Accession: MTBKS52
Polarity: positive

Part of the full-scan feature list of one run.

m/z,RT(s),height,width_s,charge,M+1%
578.192,866,9.6e1,4,-,-
399.309,866,4.8e1,4,-,-
186.977,866,3.8e1,4,-,-
101.074,866,3.4e1,6,-,-
538.535,866,2.9e1,3,-,-
518.470,866,2.4e1,3,-,-
558.501,866,1.6e1,6,-,-
493.469,866,1.4e1,5,-,-
143.963,867,6.3e1,7,-,-
466.424,867,2.5e1,4,-,-
624.157,867,7.9e0,3,-,-
302.981,867,8.5e1,13,-,-
111.523,867,6.1e1,4,-,-
988.496,867,1.9e1,6,-,-
541.193,868,8.2e1,11,-,-
582.574,868,1.9e1,4,-,-
682.105,868,1.1e1,7,-,-
548.505,868,3.1e1,6,-,-
100.011,868,2.6e1,9,-,-
533.517,868,1.3e1,6,-,-
138.973,869,2.2e1,3,-,-
538.192,869,2.2e1,7,-,-
632.607,869,1.9e1,4,-,-
551.528,869,1.5e1,3,-,-
101.505,869,1.1e1,8,-,-
113.017,869,3.9e1,19,-,-
182.968,870,1.0e2,20,-,-
448.242,870,5.3e1,7,-,-
604.568,870,3.8e1,8,-,-
576.544,870,3.1e1,4,-,-
520.489,870,3.1e1,4,-,-
562.539,870,2.7e1,5,-,-
146.981,870,1.0e1,3,-,-
290.614,870,4.9e1,4,-,-
367.184,870,4.3e1,5,-,-
567.558,870,1.7e1,7,-,-
645.646,870,8.6e0,5,-,-
142.998,871,2.2e1,4,-,-
558.524,871,1.3e1,7,-,-
506.258,871,9.9e1,8,-,-
101.069,871,2.6e1,5,-,-
241.884,871,1.8e1,3,-,-
682.382,871,1.8e1,4,-,-
643.581,871,1.1e1,3,-,-
492.445,872,3.4e1,6,-,-
224.995,872,2.6e1,5,-,-
223.993,873,8.3e1,19,-,-
547.523,873,2.0e1,5,-,-
144.984,874,2.4e1,12,-,-
443.332,874,2.2e1,3,-,-
101.009,874,1.5e1,8,-,-
646.667,874,1.4e1,7,-,-
139.990,874,1.1e2,14,-,-
628.556,874,2.4e1,4,-,-
137.957,874,2.1e1,3,-,-
145.958,875,3.3e1,6,-,-
456.450,875,2.1e1,8,-,-
644.612,875,1.9e1,4,-,-
658.606,875,1.6e1,5,-,-
113.973,875,1.1e1,4,-,-
653.665,875,6.8e0,5,-,-
506.249,876,6.8e1,5,-,-
257.274,877,5.4e1,5,-,-
101.071,877,4.0e1,8,-,-
672.627,877,1.9e1,4,-,-
594.601,877,3.4e1,6,-,-
634.606,877,3.2e1,5,-,-
137.966,877,2.3e1,4,-,-
503.454,877,9.1e0,4,-,-
468.453,878,3.1e1,4,-,-
596.607,878,2.5e1,4,-,-
640.594,878,1.8e1,5,-,-
185.999,878,8.4e0,4,-,-
541.199,878,4.3e1,7,-,-
606.594,878,3.9e1,6,-,-
618.606,878,3.1e1,4,-,-
498.490,878,2.5e1,3,-,-
600.530,878,2.3e1,3,-,-
113.961,878,1.3e1,5,-,-
184.989,879,8.8e1,12,-,-
548.513,879,4.0e1,5,-,-
540.180,879,2.4e1,4,-,-
652.633,879,1.7e1,4,-,-
672.604,880,1.9e1,4,-,-
408.645,880,1.3e1,3,-,-
447.259,880,6.7e1,4,-,-
110.017,880,2.5e1,8,-,-
388.141,880,2.5e1,4,-,-
660.651,880,1.8e1,4,-,-
244.900,880,1.6e1,5,-,-
174.960,880,9.1e0,5,-,-
552.546,881,4.1e1,8,-,-
546.505,881,3.1e1,4,-,-
588.520,881,2.1e1,3,-,-
100.509,881,7.2e1,18,-,-
506.471,881,5.1e1,9,-,-
538.541,881,4.1e1,5,-,-
550.529,881,4.1e1,5,-,-
113.013,881,3.2e1,8,-,-
354.332,881,1.7e1,3,-,-
532.475,882,3.9e1,5,-,-
554.523,882,3.8e1,5,-,-
140.997,882,6.2e1,30,-,-
494.479,882,5.9e1,5,-,-
145.961,882,3.5e1,5,-,-
523.479,882,2.9e1,5,-,-
646.638,882,2.7e1,7,-,-
504.458,883,3.7e1,4,-,-
115.965,883,3.2e1,14,-,-
542.465,883,2.2e1,3,-,-
114.078,883,9.1e0,7,-,-
562.523,883,4.5e1,3,-,-
560.524,884,3.8e1,5,-,-
636.636,884,3.3e1,7,-,-
241.900,884,2.4e1,3,-,-
313.899,884,2.3e1,5,-,-
165.990,884,2.2e1,3,-,-
611.632,884,1.6e1,4,-,-
470.471,884,3.7e1,6,-,-
183.981,884,1.7e1,5,-,-
485.464,884,1.0e1,3,-,-
534.500,885,5.4e1,6,-,-
548.516,885,5.3e1,4,-,-
605.568,885,1.7e1,3,-,-
143.963,885,8.0e1,14,-,-
590.556,885,3.9e1,6,-,-
650.654,885,2.9e1,5,-,-
447.250,886,3.5e1,4,-,-
593.570,886,3.0e1,4,-,-
664.665,886,2.6e1,4,-,-
178.995,886,1.7e1,5,-,-
714.676,886,9.5e0,5,-,-
566.558,886,4.7e1,4,-,-
113.011,887,2.9e1,4,-,-
581.605,887,2.4e1,4,-,-
693.659,887,1.2e1,6,-,-
731.436,887,5.2e1,4,-,-
355.307,887,2.1e1,3,-,-
575.507,887,2.0e1,4,-,-
688.693,887,2.0e1,3,-,-
156.999,887,1.1e1,5,-,-
650.664,888,3.0e1,4,-,-
521.494,888,2.5e1,6,-,-
631.595,888,2.3e1,4,-,-
450.397,888,1.5e1,5,-,-
686.532,888,1.1e1,6,-,-
537.199,888,1.0e1,4,-,-
614.563,888,2.2e1,4,-,-
642.595,888,2.1e1,6,-,-
256.898,888,1.1e1,3,-,-
508.486,889,6.7e1,5,-,-
576.542,889,5.7e1,4,-,-
506.467,889,5.4e1,2,-,-
551.528,889,2.5e1,5,-,-
183.963,889,1.6e1,7,-,-
504.457,889,3.3e1,5,-,-
573.510,889,1.4e1,2,-,-
522.499,890,8.1e1,10,-,-
583.572,890,1.7e1,3,-,-
480.454,890,4.7e1,4,-,-
142.993,890,3.1e1,9,-,-
511.516,890,2.6e1,4,-,-
666.672,890,1.7e1,5,-,-
663.655,890,1.5e1,4,-,-
458.454,890,1.3e1,5,-,-
521.482,891,2.6e1,4,-,-
146.982,891,1.6e1,9,-,-
652.663,891,3.1e1,5,-,-
712.661,892,1.6e1,6,-,-
524.519,892,6.0e1,5,-,-
596.625,892,3.8e1,4,-,-
674.641,892,3.3e1,4,-,-
556.612,892,1.1e1,5,-,-
618.588,893,4.4e1,5,-,-
511.503,893,2.8e1,5,-,-
589.575,893,2.1e1,5,-,-
546.500,893,4.9e1,6,-,-
602.563,893,4.1e1,4,-,-
145.972,893,2.7e1,7,-,-
549.512,894,3.5e1,9,-,-
113.964,894,2.0e1,7,-,-
496.484,894,6.4e1,10,-,-
672.636,894,2.7e1,3,-,-
137.967,894,2.6e1,7,-,-
243.892,895,7.1e1,14,-,-
586.527,895,3.1e1,3,-,-
178.993,895,2.2e1,5,-,-
482.469,896,6.0e1,11,-,-
113.017,896,6.0e1,12,-,-
554.557,896,5.9e1,5,-,-
144.986,896,3.5e1,7,-,-
594.592,896,6.3e1,7,-,-
621.604,896,2.5e1,3,-,-
702.687,896,2.1e1,10,-,-
154.963,896,1.7e1,4,-,-
114.021,896,1.3e1,6,-,-
534.501,897,7.7e1,9,-,-
552.546,897,6.1e1,9,-,-
532.486,897,4.6e1,4,1,53
186.986,897,6.0e1,3,-,-
313.915,897,2.1e1,3,-,-
698.636,897,1.6e1,5,-,-
691.689,897,1.2e1,5,-,-
576.544,898,5.4e1,3,-,-
556.556,898,2.7e1,4,-,-
555.555,898,2.5e1,7,-,-
661.641,898,2.2e1,3,-,-
580.586,898,6.1e1,3,-,-
616.582,899,4.1e1,2,-,-
577.560,899,2.9e1,8,-,-
559.495,899,2.5e1,4,-,-
546.493,899,6.0e1,5,-,-
632.603,899,5.3e1,2,-,-
354.337,899,4.8e1,5,-,-
101.072,899,4.5e1,11,-,-
478.436,899,3.0e1,4,-,-
536.519,900,9.6e1,16,-,-
562.539,900,8.6e1,4,-,-
537.510,900,3.8e1,7,-,-
146.976,900,2.1e1,6,-,-
631.576,900,1.9e1,5,-,-
113.513,900,1.1e1,5,-,-
548.520,900,8.1e1,11,-,-
186.988,900,6.8e1,4,-,-
100.961,900,2.1e1,5,-,-
113.520,900,1.3e1,5,-,-
136.019,900,9.1e0,3,-,-
510.505,901,7.8e1,5,-,-
592.585,901,7.6e1,3,-,-
492.461,901,4.4e1,3,-,-
558.505,901,3.8e1,3,-,-
593.579,901,3.1e1,10,-,-
454.420,901,2.5e1,5,-,-
117.969,901,2.1e1,5,-,-
550.535,901,9.1e1,4,-,-
336.329,901,3.7e1,6,-,-
591.558,902,4.2e1,5,-,-
101.509,902,4.2e1,4,-,-
284.910,902,3.7e1,4,-,-
114.019,902,3.2e1,3,-,-
699.648,902,1.7e1,3,-,-
588.553,903,5.0e1,5,-,-
618.611,903,4.9e1,4,-,-
600.556,903,3.5e1,4,-,-
101.074,904,5.8e1,4,-,-
137.967,904,3.4e1,7,-,-
241.887,904,2.4e1,6,-,-
146.981,904,2.3e1,7,-,-
679.667,904,1.5e1,3,-,-
115.967,904,7.2e1,21,-,-
243.888,904,6.7e1,12,-,-
413.310,904,4.5e1,3,-,-
563.528,904,4.2e1,5,-,-
554.416,904,2.6e1,8,-,-
494.471,905,6.5e1,6,-,-
608.615,905,6.4e1,4,-,-
506.477,905,5.3e1,5,-,-
142.992,905,5.0e1,15,-,-
457.344,905,3.0e1,6,-,-
691.678,905,2.0e1,6,-,-
578.564,905,8.0e1,15,-,-
496.489,905,7.9e1,10,-,-
223.991,906,1.0e2,22,-,-
508.486,906,8.6e1,9,-,-
516.452,906,1.7e1,4,-,-
520.481,906,7.9e1,5,-,-
616.583,906,4.8e1,3,-,-
454.429,906,2.5e1,5,-,-
466.402,906,1.2e1,3,-,-
498.501,907,5.9e1,6,-,-
604.568,907,5.6e1,2,-,-
224.991,907,3.1e1,4,-,-
706.718,907,2.2e1,5,-,-
530.465,908,3.1e1,5,-,-
154.970,908,2.9e1,4,-,-
113.966,908,2.7e1,8,-,-
167.989,908,2.4e1,4,-,-
738.689,908,1.9e1,7,-,-
450.391,908,1.7e1,6,-,-
649.646,908,4.3e1,7,-,-
621.609,908,4.3e1,10,-,-
589.547,908,3.6e1,5,-,-
597.584,908,2.6e1,6,-,-
560.526,909,6.9e1,4,-,-
145.959,909,6.2e1,14,-,-
512.504,909,6.1e1,4,-,-
482.475,909,5.9e1,8,-,-
572.509,909,4.1e1,4,-,-
672.650,909,3.5e1,4,-,-
647.619,909,3.4e1,3,-,-
716.672,909,2.1e1,5,-,-
499.492,909,2.1e1,5,-,-
186.984,909,8.5e1,12,-,-
144.987,909,7.3e1,10,-,-
608.605,909,7.2e1,15,-,-
662.650,909,6.6e1,6,-,-
575.532,909,3.8e1,6,-,-
678.663,909,3.6e1,8,-,-
146.985,909,2.8e1,6,-,-
564.548,910,1.0e2,9,-,-
512.514,910,7.9e1,5,-,-
165.994,910,6.0e1,14,-,-
690.661,910,3.6e1,3,-,-
522.496,910,9.2e1,6,-,-
576.553,910,8.5e1,9,-,-
101.508,910,4.9e1,24,-,-
110.018,910,4.7e1,5,-,-
509.493,910,4.3e1,3,-,-
117.961,910,2.9e1,9,-,-
125.979,910,1.7e1,6,-,-
606.591,911,8.3e1,3,-,-
100.012,911,7.4e1,37,-,-
602.567,911,6.4e1,5,-,-
498.490,911,5.4e1,5,-,-
586.545,911,5.1e1,6,-,-
527.542,911,3.4e1,3,-,-
399.302,911,1.5e1,3,-,-
566.559,911,8.9e1,4,-,-
592.578,911,8.3e1,7,-,-
636.645,911,6.4e1,12,-,-
558.498,911,4.8e1,13,-,-
609.611,911,3.7e1,8,-,-
562.533,912,1.0e2,15,-,-
534.498,912,9.8e1,5,-,-
369.299,912,7.2e1,3,-,-
102.505,912,2.0e1,6,-,-
560.519,912,7.0e1,5,-,-
582.590,912,6.7e1,8,-,-
572.521,912,5.7e1,3,-,-
525.523,912,4.6e1,7,-,-
101.010,912,4.3e1,26,-,-
591.578,912,4.3e1,5,-,-
476.429,912,1.4e1,6,-,-
619.614,913,4.0e1,5,-,-
113.017,913,1.0e2,44,-,-
554.559,913,9.0e1,5,-,-
588.547,913,7.4e1,5,-,-
243.891,913,6.1e1,4,-,-
144.983,913,6.0e1,3,-,-
662.673,913,5.7e1,4,-,-
499.508,913,2.3e1,4,-,-
532.486,914,7.1e1,5,-,-
615.575,914,2.8e1,4,-,-
713.680,914,1.7e1,4,-,-
512.372,914,1.0e1,3,-,-
580.573,914,8.8e1,5,-,-
648.641,914,6.3e1,9,1,53
509.483,914,3.3e1,3,-,-
665.684,914,2.8e1,5,-,-
188.984,914,1.6e1,4,-,-
223.992,915,9.8e1,9,-,-
144.988,915,8.5e1,4,-,-
620.605,915,8.3e1,6,-,-
589.234,915,6.7e1,3,-,-
553.537,915,6.6e1,10,-,-
565.546,915,5.6e1,4,-,-
561.519,915,4.9e1,5,-,-
521.495,915,4.2e1,3,-,-
647.615,915,3.4e1,4,-,-
637.629,915,3.3e1,3,-,-
117.958,915,3.3e1,3,-,-
522.503,915,1.1e2,27,-,-
510.500,915,9.8e1,5,-,-
664.668,915,5.6e1,7,-,-
702.673,915,4.6e1,3,-,-
548.513,916,1.0e2,15,-,-
101.072,916,6.7e1,12,-,-
646.626,916,6.6e1,12,-,-
616.590,916,5.6e1,6,-,-
656.611,916,4.1e1,9,-,-
573.516,916,3.7e1,3,-,-
137.971,916,2.9e1,4,-,-
551.543,916,6.2e1,5,-,-
678.691,916,4.5e1,4,-,-
597.623,916,4.3e1,3,-,-
640.574,916,2.7e1,3,-,-
667.666,916,2.3e1,4,-,-
578.560,917,9.6e1,5,-,-
520.481,917,7.5e1,3,-,-
636.636,917,7.1e1,6,-,-
110.019,917,4.2e1,9,-,-
686.667,917,3.4e1,4,-,-
592.586,917,1.0e2,5,-,-
345.243,917,9.9e1,9,-,-
648.633,917,8.1e1,3,-,-
650.654,917,7.3e1,8,-,-
142.994,917,5.6e1,6,-,-
611.625,917,4.1e1,4,-,-
146.983,917,3.3e1,3,-,-
533.482,917,3.0e1,3,-,-
112.112,917,1.5e1,4,-,-
622.619,918,8.9e1,11,-,-
614.560,918,4.3e1,3,-,-
704.712,918,3.8e1,5,-,-
692.710,918,3.6e1,4,-,-
496.479,918,7.4e1,8,-,-
560.131,918,7.1e1,4,-,-
115.967,918,6.8e1,14,-,-
535.509,918,5.1e1,8,-,-
515.357,918,2.5e1,6,-,-
